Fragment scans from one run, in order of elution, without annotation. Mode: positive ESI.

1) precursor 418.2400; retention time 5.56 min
97.1052/0.07
99.1332/0.12
123.1153/0.07
157.0968/0.10
341.1772/0.08
355.1156/0.08
358.2742/0.08
383.0616/0.26
400.4013/0.28
401.1848/1.00

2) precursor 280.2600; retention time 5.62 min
135.1040/0.02
142.1245/0.02
149.1253/0.03
156.1940/0.02
165.1567/0.04
184.2071/0.03
221.2809/0.02
245.2495/0.42
262.2173/0.06
263.2434/1.00

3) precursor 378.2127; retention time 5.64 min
97.0613/0.60
99.1179/0.57
101.1063/0.45
113.0749/0.44
115.0752/0.50
141.0470/0.36
157.0968/0.64
248.0866/0.40
360.3347/0.55
361.1602/1.00

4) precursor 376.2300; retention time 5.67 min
97.0809/0.06
99.0403/0.23
113.0315/0.06
157.0624/0.30
169.1085/0.05
319.1460/0.31
320.1142/1.00
341.2162/0.18
358.3532/0.23
359.1860/0.57

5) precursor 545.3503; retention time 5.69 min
283.1777/0.14
343.2647/0.17
471.2499/0.17
485.2865/0.24
487.3004/0.17
499.2790/0.15
501.4959/0.17
510.2906/0.15
527.3904/1.00
528.3163/0.91

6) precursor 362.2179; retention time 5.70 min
97.0693/0.18
99.0714/0.19
101.1122/0.13
113.1122/0.14
115.0187/0.11
157.0739/0.18
327.2211/0.13
344.2787/0.29
345.1540/1.00
362.2219/0.74

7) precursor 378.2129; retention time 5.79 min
97.0936/0.79
99.0381/0.76
101.1327/0.39
111.1260/0.44
113.0453/0.83
115.1573/0.96
157.1162/0.64
248.2043/0.40
360.2873/0.95
361.2320/1.00

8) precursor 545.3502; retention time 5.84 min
282.9834/0.22
347.2769/0.21
415.1030/0.40
457.2166/0.31
501.3094/0.23
509.3427/0.29
510.3613/0.26
527.3156/1.00
528.3550/0.99
536.5882/0.27

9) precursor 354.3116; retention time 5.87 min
103.0913/0.26
175.1311/0.20
223.0567/0.10
266.2440/0.16
294.1750/0.19
296.2183/0.15
312.2754/0.12
318.2671/0.19
336.1811/1.00
337.2499/0.60

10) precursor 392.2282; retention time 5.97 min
99.1228/0.31
111.1034/0.14
113.0943/0.26
115.1095/0.19
127.0620/0.15
157.1063/0.25
356.1945/0.16
357.2432/0.28
374.3095/0.97
375.1982/1.00

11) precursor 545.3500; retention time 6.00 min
415.2891/0.17
457.3265/0.21
485.3225/0.17
487.3735/0.20
501.3799/0.12
509.5086/0.14
510.4321/0.19
526.3788/0.27
527.4398/1.00
528.4020/0.43

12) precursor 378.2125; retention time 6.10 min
97.1151/0.42
99.0135/0.48
101.0657/0.24
115.0458/0.51
141.1541/0.36
157.0933/0.34
248.0943/0.37
318.1677/0.26
360.3539/1.00
361.2941/0.59

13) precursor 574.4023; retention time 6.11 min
472.8426/0.07
481.1172/1.00
482.0243/0.18
499.2141/0.07
521.4069/0.08
539.3193/0.24
555.5796/0.15
556.5724/0.33
557.3820/0.52
565.2892/0.08

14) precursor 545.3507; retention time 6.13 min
286.8797/0.22
355.0893/0.28
369.3185/0.39
457.2177/0.53
492.2656/0.22
499.2767/0.27
510.2993/0.23
526.5237/0.39
527.5264/0.80
528.4722/1.00

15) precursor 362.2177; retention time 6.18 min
97.0916/0.10
99.0216/0.16
101.1037/0.09
111.1227/0.09
113.0694/0.16
123.1587/0.08
156.9794/0.10
344.2685/0.18
345.1243/1.00
362.2122/0.58

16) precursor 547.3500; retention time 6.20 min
417.2545/0.26
459.3210/0.12
487.2191/0.22
489.2895/0.11
501.4481/0.11
511.5920/0.11
512.3657/0.14
529.3368/1.00
530.3652/0.70
538.5759/0.10

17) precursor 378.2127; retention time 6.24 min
99.1199/0.42
101.0900/0.27
113.0917/0.26
115.0413/0.38
123.0619/0.23
141.1753/0.19
157.0755/0.18
248.1094/0.25
360.2837/1.00
361.2795/0.70

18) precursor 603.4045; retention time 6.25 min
473.3243/0.05
515.3509/0.02
527.2824/0.02
543.4547/0.05
545.3608/1.00
568.4225/0.03
585.4477/0.11
586.3506/0.07

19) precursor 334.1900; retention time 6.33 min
101.1061/0.27
109.0617/0.22
113.0706/0.24
115.0935/0.28
157.0566/0.24
169.1372/0.21
171.1211/0.37
274.0642/0.18
316.2615/1.00
317.1664/0.87

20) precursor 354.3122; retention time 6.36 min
103.1376/0.24
116.0979/0.12
175.0976/0.11
267.1262/0.19
295.0887/0.10
296.2383/0.12
308.1743/0.20
318.1464/0.17
336.2501/1.00
337.1523/0.39

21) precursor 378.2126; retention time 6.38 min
99.0686/0.42
111.1358/0.18
113.1485/0.33
115.0400/0.47
123.1145/0.29
141.0963/0.25
157.0790/0.21
248.2090/0.27
360.2794/1.00
361.1765/0.57

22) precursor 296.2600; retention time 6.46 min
156.1685/0.04
170.2117/0.02
233.1344/0.11
243.2101/0.06
250.0217/0.02
260.3220/0.03
261.2015/0.16
278.2034/0.26
279.2500/1.00

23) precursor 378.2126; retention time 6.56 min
97.1269/0.40
99.0325/0.48
111.0433/0.22
113.1153/0.20
115.0629/0.38
141.0872/0.25
157.0805/0.31
248.0934/0.23
360.2109/1.00
361.1803/0.51

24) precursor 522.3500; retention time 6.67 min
104.1071/0.04
184.0736/1.00
185.0772/0.37
186.0779/0.28
504.3376/0.03

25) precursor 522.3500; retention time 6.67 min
184.0622/0.83
185.0471/0.35
186.0681/0.23
502.3498/0.04
503.4568/0.24
504.3376/1.00
505.0202/0.04

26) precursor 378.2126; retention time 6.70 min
95.1048/0.22
111.0405/0.33
113.1286/0.25
115.0990/0.61
123.0752/0.41
141.1778/0.36
157.1078/0.46
248.1186/0.65
360.2451/1.00
361.1371/0.79

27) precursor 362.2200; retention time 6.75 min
97.0162/0.14
99.0549/0.17
101.0936/0.09
113.0874/0.13
157.1110/0.12
181.1912/0.08
270.3077/0.10
299.1362/0.09
344.1251/0.24
345.1404/1.00

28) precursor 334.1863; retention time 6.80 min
97.1127/0.22
99.0918/0.24
101.0826/0.25
109.1089/0.26
113.0605/0.21
169.1347/0.22
171.1470/0.28
223.0783/0.19
316.1924/1.00
317.1521/0.97

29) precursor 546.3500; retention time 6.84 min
104.1069/0.41
105.1101/0.13
184.0736/1.00
185.0773/0.35
186.0779/0.25
528.3363/0.13
546.3456/0.39

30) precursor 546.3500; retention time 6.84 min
184.0413/0.19
185.0766/0.07
186.0628/0.03
511.3236/0.03
526.4009/0.04
527.3940/0.28
528.3930/1.00
529.3837/0.43

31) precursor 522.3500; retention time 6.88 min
104.1069/0.46
105.1101/0.14
184.0735/1.00
185.0772/0.39
186.0779/0.27
339.2822/0.03
504.3355/0.13
522.3459/0.27

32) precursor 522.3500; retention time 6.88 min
184.0810/0.22
185.0520/0.10
186.0391/0.06
502.3514/0.04
503.3561/0.21
504.3237/1.00
504.9397/0.03

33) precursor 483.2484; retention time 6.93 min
104.1070/0.33
105.1102/0.02
146.9820/0.33
184.0736/0.83
185.0775/0.05
337.2745/0.17
439.2230/0.04
464.3145/0.06
465.3182/0.02
483.2491/1.00

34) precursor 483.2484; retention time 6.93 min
104.0704/0.05
146.9501/0.04
184.0303/0.13
185.0818/0.01
337.3120/0.02
359.2647/0.04
439.1871/0.01
464.2873/0.36
465.2823/0.21
483.2519/1.00

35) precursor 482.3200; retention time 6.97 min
104.1011/0.12
146.9624/0.06
184.0402/0.26
337.2607/0.04
359.3914/0.06
439.2613/0.02
464.3174/1.00
465.3444/0.09

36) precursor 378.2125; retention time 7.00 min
97.0230/0.38
99.0440/0.40
101.1264/0.27
113.1268/0.40
115.1065/0.27
141.1446/0.26
157.1257/0.30
248.1973/0.29
360.3827/1.00
361.2122/0.78

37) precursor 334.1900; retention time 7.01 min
97.0848/0.21
101.1372/0.29
109.0780/0.17
112.9913/0.31
157.0835/0.15
167.0089/0.24
169.0730/0.29
171.1360/0.30
316.2349/0.66
317.1576/1.00

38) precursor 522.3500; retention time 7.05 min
104.1070/0.47
105.1104/0.16
167.9798/0.03
184.0737/1.00
185.0774/0.39
186.0780/0.29
461.2048/0.15
504.3361/0.14
522.3467/0.25

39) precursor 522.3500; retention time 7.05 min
184.0136/0.15
185.0305/0.06
186.1341/0.05
461.2006/0.12
502.3840/0.04
504.3156/1.00
505.2975/0.02
522.3503/0.13

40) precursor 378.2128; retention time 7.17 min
99.1280/0.45
111.1264/0.12
113.0942/0.29
115.1002/0.36
123.1046/0.18
141.0771/0.22
157.1561/0.30
248.2579/0.23
360.3109/1.00
361.2844/0.54

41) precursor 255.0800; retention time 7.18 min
137.0252/0.05
167.1040/0.09
181.1121/0.06
195.0968/0.50
197.1293/0.05
209.2105/0.22
213.1100/0.15
219.1491/0.20
236.1645/0.04
237.1352/1.00

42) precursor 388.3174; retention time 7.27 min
169.1823/0.06
256.3155/0.03
278.3205/0.02
283.2377/0.03
343.2831/0.06
352.3715/0.02
353.2473/0.10
354.1883/0.03
370.2383/0.13
371.2211/1.00

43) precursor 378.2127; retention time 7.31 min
97.0629/0.30
99.0096/0.49
111.1143/0.29
113.1286/0.36
115.0324/0.41
123.1104/0.26
157.0195/0.43
248.2036/0.34
360.2132/1.00
361.1706/0.60

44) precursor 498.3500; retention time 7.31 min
104.1071/0.04
184.0736/1.00
185.0773/0.39
186.0779/0.33
480.3349/0.04
498.3491/0.08

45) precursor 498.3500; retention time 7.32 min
184.0877/0.91
185.0824/0.39
186.0822/0.22
478.4066/0.04
479.4367/0.46
480.3987/1.00
481.4585/0.03

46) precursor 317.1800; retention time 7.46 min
177.1606/0.10
229.1671/0.09
257.2107/0.18
259.1414/0.20
271.1824/0.14
275.1765/0.11
281.1279/0.11
282.1827/0.09
299.2236/1.00
300.1162/0.53

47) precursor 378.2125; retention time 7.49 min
97.1106/0.39
98.9878/0.56
113.0556/0.33
115.0834/0.41
157.1340/0.35
248.0269/0.33
321.0855/0.30
322.0640/0.76
360.3201/0.83
361.2266/1.00

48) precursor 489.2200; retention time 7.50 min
117.0101/0.02
147.0208/0.09
321.0291/0.44
377.0918/1.00
433.1546/0.29
489.2162/0.68

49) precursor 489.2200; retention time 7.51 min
377.0882/0.52
433.1639/1.00
433.7744/0.02
471.4202/0.05
472.3639/0.02

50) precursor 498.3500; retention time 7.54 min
104.1070/0.41
105.1102/0.13
184.0736/1.00
185.0773/0.33
186.0780/0.23
315.2799/0.02
479.3329/0.03
480.3356/0.09
498.3461/0.19

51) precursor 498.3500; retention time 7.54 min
104.0801/0.07
105.0820/0.03
184.0378/0.27
185.0360/0.08
186.0523/0.02
478.3656/0.02
479.3522/1.00
480.3046/0.41

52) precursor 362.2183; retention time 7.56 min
99.0700/0.19
101.1295/0.11
113.1504/0.18
115.1190/0.08
123.0940/0.10
157.1242/0.13
302.2134/0.08
327.2891/0.10
344.2484/0.40
345.1975/1.00

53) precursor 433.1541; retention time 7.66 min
215.2352/0.11
223.0604/0.07
245.0137/0.09
271.2114/0.10
279.1124/0.26
321.0462/0.26
335.2151/0.74
377.1303/1.00
415.2666/0.10
416.3018/0.06

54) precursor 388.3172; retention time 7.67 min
225.1103/0.03
269.1956/0.06
300.0302/0.04
311.1752/0.03
315.2785/0.06
328.1529/0.03
352.1986/0.03
353.1833/0.07
370.2233/0.15
371.1859/1.00

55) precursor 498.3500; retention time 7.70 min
104.1069/0.47
105.1102/0.14
184.0735/1.00
185.0771/0.40
186.0779/0.33
315.2816/0.02
480.3354/0.12
498.3463/0.31

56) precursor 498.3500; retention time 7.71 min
104.1122/0.06
105.0935/0.03
184.0874/0.23
185.0957/0.09
186.0846/0.06
478.4671/0.05
479.4475/0.38
480.3891/1.00

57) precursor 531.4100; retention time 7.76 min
104.1069/0.49
105.1102/0.16
184.0736/1.00
185.0772/0.35
186.0780/0.28
513.3948/0.17
531.4039/0.62

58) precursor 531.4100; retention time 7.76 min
184.0675/0.29
185.0712/0.10
186.0576/0.05
511.6650/0.06
512.4517/0.65
513.3843/1.00
514.0563/0.02

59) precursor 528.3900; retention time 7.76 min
104.1070/0.50
134.9074/0.05
150.1747/0.04
175.2092/0.05
184.0736/1.00
211.8644/0.04
312.0482/0.04
331.6980/0.04
471.7986/0.05
510.3821/0.09

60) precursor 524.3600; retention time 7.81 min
184.0818/0.25
185.0583/0.10
186.0481/0.06
504.4906/0.04
505.4174/0.28
506.3987/1.00

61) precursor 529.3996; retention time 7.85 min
104.1069/0.40
105.1101/0.09
184.0735/1.00
185.0771/0.24
258.1102/0.02
347.3369/0.03
512.3925/0.10

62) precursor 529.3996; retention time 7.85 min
184.0588/0.20
185.0524/0.05
511.4070/0.12
512.4045/1.00
513.1196/0.02
529.4075/0.03

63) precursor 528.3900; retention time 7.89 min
104.1070/0.50
184.0736/1.00
258.1107/0.03
345.3274/0.03
510.3835/0.14
528.3939/0.49

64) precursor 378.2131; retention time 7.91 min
97.0879/0.51
99.0535/0.66
111.0818/0.31
113.0540/0.58
115.0859/0.55
157.1271/0.37
248.1400/0.48
359.4168/0.27
360.2366/0.90
361.2220/1.00

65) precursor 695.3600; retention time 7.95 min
465.2160/0.23
565.3844/0.40
581.2482/0.17
635.4953/0.45
637.4847/0.35
676.8843/0.22
677.4844/0.64
678.4163/0.39
686.6982/1.00
687.3590/0.20

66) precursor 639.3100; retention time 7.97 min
337.0242/0.03
338.0277/0.03
393.0870/0.04
394.0899/0.07
395.0921/0.07
526.1843/0.13
527.1871/0.30
582.2466/0.22
583.2497/1.00
639.3119/0.15

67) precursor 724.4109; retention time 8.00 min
581.4581/0.35
594.4241/0.45
663.3914/0.42
664.4436/0.49
666.5002/0.33
689.5500/0.53
705.5135/0.39
706.5663/0.95
707.6093/1.00
715.8602/0.63

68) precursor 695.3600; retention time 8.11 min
307.3089/0.24
319.1464/0.23
451.2091/0.25
467.2868/0.25
565.3361/0.23
635.4368/0.48
637.3934/0.46
677.2371/1.00
678.4174/0.48
686.7388/0.33

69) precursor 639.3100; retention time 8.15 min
337.0248/0.03
393.0874/0.04
394.0900/0.07
395.0926/0.07
470.1218/0.02
526.1841/0.14
527.1869/0.31
582.2460/0.21
583.2495/1.00
639.3104/0.15

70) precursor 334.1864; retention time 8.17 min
101.0541/0.41
109.0630/0.20
113.1465/0.21
115.1228/0.26
149.1373/0.24
169.0765/0.35
171.1595/0.27
299.0752/0.23
316.2219/0.64
317.1176/1.00

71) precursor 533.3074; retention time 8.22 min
403.2118/0.21
445.2177/0.16
473.2612/0.45
474.1478/0.17
475.2406/0.31
497.5184/0.23
514.7939/0.26
515.4670/1.00
516.3137/0.42
524.7858/0.55

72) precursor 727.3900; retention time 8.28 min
123.0417/0.08
181.0811/0.05
195.0987/0.06
251.1311/0.03
367.1751/0.03
369.1831/0.12
557.2098/0.08
613.2698/0.35
669.3307/1.00
727.3864/0.36

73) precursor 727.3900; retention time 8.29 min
597.2668/0.04
667.3421/0.05
669.3968/1.00
709.3163/0.05

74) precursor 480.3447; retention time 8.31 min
104.0872/0.02
240.1066/0.03
339.2941/0.02
420.2981/0.03
421.2452/0.02
422.2084/0.02
461.3795/0.04
462.3560/0.17
463.2495/0.06
480.3515/1.00

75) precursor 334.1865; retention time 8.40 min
101.1410/0.36
113.1423/0.17
149.1239/0.27
169.1879/0.28
171.0257/0.31
215.2246/0.18
274.2177/0.19
298.3481/0.17
316.3035/0.73
317.1409/1.00

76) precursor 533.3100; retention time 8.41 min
403.2130/0.18
445.2970/0.18
471.4296/0.11
473.2965/0.86
474.2697/1.00
475.1814/0.21
497.3267/0.16
515.4402/0.92
516.3270/0.25
524.9463/0.21

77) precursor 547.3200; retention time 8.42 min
417.2621/0.10
433.2737/0.27
459.2970/0.07
487.2495/0.16
489.1038/0.12
503.3560/0.07
511.3094/0.10
529.3705/0.84
530.2754/0.19
547.3184/1.00

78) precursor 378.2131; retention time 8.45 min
97.0341/0.02
99.0788/0.06
111.1332/0.02
115.0743/0.03
157.0980/0.05
319.2203/1.00
320.3303/0.04
337.1078/0.02
360.2104/0.11
361.1871/0.06

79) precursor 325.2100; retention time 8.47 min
123.0363/0.11
137.0703/0.10
193.1587/0.09
195.0901/0.08
237.1162/0.13
265.1227/0.23
267.1404/0.14
279.1381/0.17
289.1942/0.18
307.1718/1.00

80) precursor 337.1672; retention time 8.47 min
167.0368/0.10
170.9952/0.40
185.0108/0.30
189.0060/0.16
199.0266/0.15
211.0268/0.14
225.0423/0.36
239.0580/0.24
335.1525/0.19
337.1648/1.00

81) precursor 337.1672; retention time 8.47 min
170.9167/0.23
185.0186/0.25
225.0223/0.63
239.0093/0.70
249.1947/0.26
253.1112/0.26
279.1335/0.21
301.2245/0.20
319.1858/1.00
335.1521/0.63

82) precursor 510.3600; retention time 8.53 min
104.0360/0.03
184.0635/0.20
422.2974/0.03
450.0768/0.09
452.3323/0.05
465.2575/0.03
474.4756/0.03
475.4103/0.04
492.3651/1.00
493.4256/0.30

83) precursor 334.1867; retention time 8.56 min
101.0661/0.28
113.1360/0.17
149.1635/0.21
167.1087/0.15
169.0919/0.19
171.1143/0.18
256.9637/0.14
299.2779/0.17
316.2992/0.49
317.1268/1.00

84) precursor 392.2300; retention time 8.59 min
99.0581/0.21
113.0547/0.24
149.0254/0.18
157.1803/0.18
280.2026/0.21
332.2398/0.13
357.3295/0.25
373.4270/0.15
374.3241/0.80
375.2234/1.00

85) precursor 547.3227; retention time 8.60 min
415.3868/0.08
417.2526/0.12
433.3549/0.33
487.2570/0.12
489.3914/0.09
511.4126/0.10
512.3372/0.08
528.7131/0.10
529.4755/1.00
530.4254/0.25

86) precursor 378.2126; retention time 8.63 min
97.0667/0.35
99.0022/0.57
111.0724/0.36
115.0192/0.48
157.0174/0.45
248.1781/0.43
319.2201/0.78
343.1797/0.36
360.1510/0.87
361.1180/1.00

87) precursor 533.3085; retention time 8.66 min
403.3380/0.28
445.3011/0.21
473.3271/0.47
475.1595/0.27
497.4503/0.22
498.3702/0.15
515.3940/1.00
516.2812/0.39
521.9319/0.14
524.7700/0.52

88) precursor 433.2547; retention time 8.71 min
97.0591/0.12
99.0707/0.14
113.1067/0.11
157.1481/0.15
374.3096/0.13
387.4775/0.12
399.2379/0.30
415.3786/0.45
416.3182/1.00
417.2364/0.87

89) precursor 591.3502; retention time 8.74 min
461.3653/0.22
477.4456/0.09
503.3222/0.16
531.3349/0.26
533.3600/0.21
555.4396/0.14
556.4304/0.09
572.5309/0.15
573.4689/1.00
574.4993/0.41

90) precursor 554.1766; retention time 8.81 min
371.1041/0.17
423.4173/0.07
424.3636/0.06
494.2939/0.07
508.4374/0.06
509.3571/0.06
519.3481/0.09
535.4332/0.14
536.3702/0.43
537.4504/1.00

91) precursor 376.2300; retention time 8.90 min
97.0778/0.10
99.0312/0.34
113.0959/0.10
123.0486/0.07
157.0391/0.51
169.1551/0.09
299.2144/0.09
316.2772/0.09
341.2458/0.37
359.1927/1.00

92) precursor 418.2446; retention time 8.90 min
123.0801/0.03
154.1232/0.02
157.1341/0.03
335.8295/0.04
359.8276/0.03
360.8396/1.00
401.3416/0.02

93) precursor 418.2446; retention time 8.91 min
122.9971/0.08
331.2978/0.08
359.2168/0.15
361.1135/0.14
363.2842/0.18
373.1684/0.07
383.2517/0.14
384.3186/0.09
401.2515/1.00
402.3481/0.44

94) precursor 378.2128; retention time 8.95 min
97.0569/0.39
99.1014/0.53
101.1132/0.26
113.1466/0.27
115.0666/0.41
141.1291/0.26
157.1417/0.35
248.2279/0.25
360.1922/1.00
361.2207/1.00

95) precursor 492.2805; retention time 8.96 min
111.1026/0.13
113.1251/0.12
157.0892/0.16
362.3037/0.39
432.1241/0.32
447.5240/0.15
457.3345/0.33
474.4291/1.00
475.2782/0.76
484.0878/0.22

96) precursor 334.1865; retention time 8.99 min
97.0644/0.40
101.0163/0.29
115.1403/0.21
157.1418/0.25
167.1556/0.19
169.1453/0.35
215.2281/0.19
274.1107/0.24
316.1540/0.71
317.1086/1.00

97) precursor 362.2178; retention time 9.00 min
97.0727/0.11
99.1081/0.18
109.1384/0.06
113.1434/0.16
115.1412/0.07
123.1306/0.09
157.1201/0.11
327.3106/0.06
344.1603/0.27
345.2226/1.00

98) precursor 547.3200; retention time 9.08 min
417.1890/0.18
459.2877/0.10
487.2510/0.79
488.2791/0.58
489.2365/0.17
503.1869/0.12
511.4839/0.11
512.3587/0.10
529.4492/1.00
530.3027/0.47

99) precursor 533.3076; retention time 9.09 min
403.2282/0.16
445.3546/0.15
457.2586/0.10
473.2964/0.28
475.1592/0.30
497.4411/0.10
498.3115/0.10
515.3949/1.00
516.3165/0.27
524.8396/0.46

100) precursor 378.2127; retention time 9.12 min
97.1107/0.29
99.0481/0.42
113.0679/0.52
115.0761/0.45
141.1480/0.20
157.1441/0.40
248.1812/0.30
343.2856/0.26
360.2495/1.00
361.2639/0.72

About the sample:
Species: Homo sapiens
MS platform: LTQ Velos ETD
Study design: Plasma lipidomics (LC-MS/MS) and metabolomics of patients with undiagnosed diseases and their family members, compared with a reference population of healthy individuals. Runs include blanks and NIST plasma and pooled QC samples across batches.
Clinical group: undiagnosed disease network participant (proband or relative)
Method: LC-MS/MS lipidomics, positive mode
Material: blood plasma
Dataset: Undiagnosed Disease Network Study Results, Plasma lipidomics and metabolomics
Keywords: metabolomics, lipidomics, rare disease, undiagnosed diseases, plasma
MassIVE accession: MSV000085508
